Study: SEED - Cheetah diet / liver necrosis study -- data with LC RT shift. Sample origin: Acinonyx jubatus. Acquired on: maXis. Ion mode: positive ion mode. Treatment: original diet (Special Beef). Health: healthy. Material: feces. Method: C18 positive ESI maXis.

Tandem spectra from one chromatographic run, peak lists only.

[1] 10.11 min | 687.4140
123.0410   53 / 190.9055   80 / 197.0708   78 / 221.1157   56 / 237.1070   83 / 685.3602   107 / 685.4374   344 / 687.4167   999

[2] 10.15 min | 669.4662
284.8155   71 / 667.3716   54 / 669.4663   999

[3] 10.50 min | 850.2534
147.0649   41 / 149.0452   78 / 167.0565   34 / 221.0831   35 / 223.0641   217 / 224.0639   31 / 225.0441   94 / 266.9997   47 / 281.0493   133 / 282.0545   36 / 285.0089   140 / 286.0112   31 / 297.0832   56 / 298.0847   36 / 299.0606   264 / 300.0609   50 / 301.0603   43 / 341.0174   139 / 342.0232   40 / 343.0080   41 / 355.0695   999 / 356.0721   341 / 357.0684   187 / 358.0652   31 / 359.0297   271 / 360.0302   56 / 361.0248   76 / 371.1003   296 / 372.0982   113 / 373.1016   84 / 429.0877   181 / 430.0906   106 / 431.0918   33 / 445.1224   100 / 446.1201   60

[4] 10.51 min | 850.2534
149.0453   77 / 207.0314   42 / 221.0844   35 / 223.0637   219 / 224.0637   46 / 225.0443   43 / 266.9989   47 / 281.0487   159 / 282.0538   43 / 285.0106   181 / 286.0109   37 / 297.0801   68 / 299.0634   305 / 300.0618   43 / 301.0591   33 / 341.0193   101 / 342.0202   49 / 355.0705   999 / 356.0696   307 / 357.0667   191 / 358.0630   33 / 359.0296   229 / 360.0277   67 / 361.0227   44 / 371.1005   228 / 372.1012   115 / 373.0934   59 / 416.0406   58 / 429.0895   138 / 430.0913   78 / 431.0872   58 / 445.1179   85 / 447.1161   38 / 503.1073   35

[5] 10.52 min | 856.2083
147.0680   32 / 181.0810   34 / 223.0611   52 / 225.0456   44 / 267.1223   49 / 268.9974   41 / 281.0509   66 / 283.0497   42 / 285.0087   61 / 286.0238   40 / 287.0052   47 / 295.1112   33 / 299.0649   57 / 300.0613   70 / 301.0592   43 / 302.0539   40 / 324.9872   35 / 341.0252   41 / 343.0120   56 / 355.0692   154 / 356.0705   134 / 357.0681   216 / 358.0667   101 / 359.0595   50 / 360.0347   33 / 361.0237   54 / 371.1030   41 / 372.1079   35 / 373.1063   61 / 374.0848   49 / 375.0951   49 / 415.0371   37 / 418.0285   35 / 429.0892   46 / 431.0887   47 / 856.2073   999

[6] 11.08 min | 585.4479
123.0411   61 / 158.9678   39 / 162.9963   41 / 181.0819   49 / 195.1003   43 / 209.0776   84 / 215.0266   35 / 223.0940   61 / 237.1092   52 / 253.1090   40 / 265.1055   36 / 267.1220   43 / 295.1165   34 / 295.1528   50 / 312.1548   36 / 327.1380   35 / 529.3892   87 / 582.3690   142 / 583.2837   70 / 585.4483   999

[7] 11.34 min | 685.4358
685.4359   999

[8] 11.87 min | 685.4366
90.9768   70 / 123.0409   63 / 137.0579   37 / 158.9619   117 / 175.0330   42 / 209.0811   36 / 216.9202   66 / 226.9500   92 / 237.1049   53 / 243.9412   42 / 253.1096   33 / 305.1381   38 / 395.2407   29 / 397.1893   30 / 683.4168   37 / 683.5267   29 / 685.4358   999

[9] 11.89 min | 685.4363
90.9766   62 / 107.9693   34 / 123.0408   48 / 132.9886   30 / 137.0593   29 / 156.9871   25 / 158.9655   73 / 162.9951   27 / 209.0793   36 / 216.9192   65 / 218.9208   32 / 226.9500   118 / 237.1107   47 / 253.1018   49 / 254.1102   33 / 283.1101   29 / 343.2199   26 / 683.4290   47 / 683.5931   33 / 683.6315   47 / 685.4352   999

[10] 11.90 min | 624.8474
158.9646   59 / 216.9217   37 / 226.9493   54 / 540.0071   140 / 558.0199   32 / 622.0283   999 / 623.0314   125

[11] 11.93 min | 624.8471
90.9755   33 / 158.9645   70 / 209.0745   30 / 216.9211   60 / 226.9510   113 / 237.1105   34 / 393.9744   47 / 455.9858   31 / 475.9865   33 / 477.9889   55 / 540.0026   103 / 622.0283   999 / 623.0284   199

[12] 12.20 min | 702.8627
90.9780   62 / 158.9637   215 / 226.9518   999 / 227.9555   40 / 294.9397   60 / 362.9263   103 / 430.9099   38
